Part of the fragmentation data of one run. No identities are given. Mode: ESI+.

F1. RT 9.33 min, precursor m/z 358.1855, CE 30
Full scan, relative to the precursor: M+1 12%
over 25%: 184.0735
5 to 25%: 175.1192

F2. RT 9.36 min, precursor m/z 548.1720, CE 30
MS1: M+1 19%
over 25%: 146.9819, 206.0555

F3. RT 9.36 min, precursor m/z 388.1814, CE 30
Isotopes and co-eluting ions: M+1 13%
over 25%: 214.2196
5 to 25%: 370.9589

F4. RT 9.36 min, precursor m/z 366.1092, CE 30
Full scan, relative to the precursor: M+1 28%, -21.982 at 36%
over 25%: 366.1089

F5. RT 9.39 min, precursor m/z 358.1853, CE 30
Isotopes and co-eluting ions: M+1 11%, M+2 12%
over 25%: 184.0734
5 to 25%: 175.1191

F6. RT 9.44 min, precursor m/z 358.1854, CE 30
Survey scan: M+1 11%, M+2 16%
over 25%: 184.0735
5 to 25%: 175.1191

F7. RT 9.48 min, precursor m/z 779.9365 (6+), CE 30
over 25%: 564.7733, 621.3156, 621.8182, 638.3676, 677.8574, 678.3594, 734.4010, 734.9016, 757.9089, 758.4111, 758.9119, 878.4786, 878.9807, 966.1926, 966.5266, 966.8615, 967.1995, 992.0400, 992.5433, 1069.9265, 1073.5754, 1128.5385, 1130.1256, 1241.6226, 1354.7111, 1467.7974, 1468.7954, 1514.8167, 1515.8097
5 to 25%: 353.2171, 391.1977, 821.9389, 822.4412, 1069.6167, 1074.0756, 1130.6127

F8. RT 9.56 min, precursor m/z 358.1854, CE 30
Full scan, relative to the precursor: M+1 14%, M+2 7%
over 25%: 184.0735
5 to 25%: 175.1191

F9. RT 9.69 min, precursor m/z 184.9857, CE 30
over 25%: 87.0998, 117.9798, 125.0000
5 to 25%: 60.0811, 61.0843, 114.9563, 115.9644, 116.9720, 126.0033, 132.9671, 139.9880, 161.9695
up to 5%: 133.9744

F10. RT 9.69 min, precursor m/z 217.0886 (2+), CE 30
over 25%: 142.9959, 143.9991, 160.0224, 161.0260
5 to 25%: 57.0703, 95.0494, 96.0526, 105.0449, 106.0480, 217.0870
up to 5%: 53.0390, 58.0735, 74.0600, 143.1264

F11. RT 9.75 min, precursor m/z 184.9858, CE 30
over 25%: 87.0999, 117.9799, 125.0001, 126.0033
5 to 25%: 60.0811, 61.0844, 114.9565, 115.9647, 116.9720, 132.9673, 139.9883, 161.9700
up to 5%: 133.9748

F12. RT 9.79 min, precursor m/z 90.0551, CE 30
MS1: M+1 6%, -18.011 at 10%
over 25%: 72.0809

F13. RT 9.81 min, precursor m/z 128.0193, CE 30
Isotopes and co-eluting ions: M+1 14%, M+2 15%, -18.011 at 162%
over 25%: 61.1625, 68.0568, 72.0710, 93.1666, 95.0291

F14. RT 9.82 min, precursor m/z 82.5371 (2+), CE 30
over 25%: 71.0292, 80.0345
5 to 25%: 62.0240, 71.5298, 100.0245

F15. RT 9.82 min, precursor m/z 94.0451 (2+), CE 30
over 25%: 71.0293
5 to 25%: 62.0242, 71.5299, 80.0345

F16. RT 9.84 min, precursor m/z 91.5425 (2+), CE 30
over 25%: 53.8605, 73.7739, 83.3245, 136.7572, 155.3343

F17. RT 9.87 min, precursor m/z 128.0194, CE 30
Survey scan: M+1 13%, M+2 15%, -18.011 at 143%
over 25%: 64.1502, 98.2140

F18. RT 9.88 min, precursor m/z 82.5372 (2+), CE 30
over 25%: 71.0292, 80.0344
5 to 25%: 62.0243, 71.5298

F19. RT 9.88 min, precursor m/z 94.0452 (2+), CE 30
over 25%: 71.0292
5 to 25%: 71.5299, 80.0344

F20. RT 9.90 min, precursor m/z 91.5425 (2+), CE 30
over 25%: 81.9346, 83.2393, 86.8454, 118.2612, 151.0352

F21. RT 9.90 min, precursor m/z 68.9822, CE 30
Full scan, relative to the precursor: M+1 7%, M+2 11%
over 25%: 51.4071, 53.2986, 53.7164, 59.7563, 68.9822

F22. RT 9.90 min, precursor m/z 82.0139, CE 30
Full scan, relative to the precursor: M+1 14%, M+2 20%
over 25%: 71.0292, 80.0345
5 to 25%: 62.0240

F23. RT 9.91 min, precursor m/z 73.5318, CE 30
over 25%: 71.0292
5 to 25%: 59.5214, 62.0240, 71.5297

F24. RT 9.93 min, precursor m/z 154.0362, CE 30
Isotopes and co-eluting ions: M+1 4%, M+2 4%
over 25%: 102.0221, 130.0168, 131.0205, 149.0313
5 to 25%: 70.9798, 84.0114, 85.0146, 88.9903, 103.0254, 107.0009, 112.0061, 113.0096, 120.0326, 121.0362, 148.0272
up to 5%: 125.0114

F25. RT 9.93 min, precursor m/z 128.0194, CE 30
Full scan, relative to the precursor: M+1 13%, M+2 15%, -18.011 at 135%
over 25%: 87.6593, 118.0352, 125.5760

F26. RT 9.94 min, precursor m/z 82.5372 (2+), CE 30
over 25%: 71.0292, 80.0345
5 to 25%: 62.0240, 71.5299, 100.0247

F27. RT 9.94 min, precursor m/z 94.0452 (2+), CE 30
over 25%: 71.0292, 80.0346
5 to 25%: 71.5299
up to 5%: 62.0241

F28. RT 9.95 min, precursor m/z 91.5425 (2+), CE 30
over 25%: 59.0741, 70.7038, 72.9346, 104.8717, 115.0649

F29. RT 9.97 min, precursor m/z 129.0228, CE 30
over 25%: 84.0809, 112.1122
5 to 25%: 58.0655, 72.0809

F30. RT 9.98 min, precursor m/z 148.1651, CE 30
over 25%: 72.0810, 73.0842, 74.0874, 114.1191
5 to 25%: 113.1155, 131.1452
up to 5%: 59.0687

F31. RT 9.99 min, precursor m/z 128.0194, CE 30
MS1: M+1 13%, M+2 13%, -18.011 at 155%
over 25%: 67.8596, 100.6412

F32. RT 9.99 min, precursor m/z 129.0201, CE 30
over 25%: 84.0809, 112.1122
5 to 25%: 58.0655, 72.0810

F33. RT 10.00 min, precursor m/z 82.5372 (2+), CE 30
over 25%: 71.0292
5 to 25%: 62.0241, 71.5297, 80.0345, 100.0246

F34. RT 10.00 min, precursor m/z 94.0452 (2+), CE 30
over 25%: 71.0292
5 to 25%: 71.5299, 80.0345

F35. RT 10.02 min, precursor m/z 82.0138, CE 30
over 25%: 71.0292
5 to 25%: 80.0342

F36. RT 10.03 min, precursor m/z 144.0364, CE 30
over 25%: 117.9616, 125.3156

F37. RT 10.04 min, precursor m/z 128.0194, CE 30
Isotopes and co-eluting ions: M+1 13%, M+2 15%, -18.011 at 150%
over 25%: 55.4491, 60.0663, 66.1009, 69.1863, 73.2853

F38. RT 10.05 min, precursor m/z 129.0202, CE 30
over 25%: 84.0809, 112.1121
5 to 25%: 58.0655, 72.0809

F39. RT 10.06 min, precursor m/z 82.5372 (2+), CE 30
over 25%: 71.0293, 80.0345
5 to 25%: 55.0543, 56.0498, 71.5304, 96.3071, 100.0248
up to 5%: 53.0196, 58.2094, 69.3417, 125.3817, 143.6551, 163.5695

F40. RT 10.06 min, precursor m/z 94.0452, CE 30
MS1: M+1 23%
over 25%: 71.0294
5 to 25%: 60.1255, 67.8005

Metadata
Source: Arabidopsis thaliana
Instrument: Thermo Q Exactive HF hybrid Orbitrap
Sample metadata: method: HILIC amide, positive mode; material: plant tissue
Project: Arabidopsis Nit1 knockout metabolomics
Repository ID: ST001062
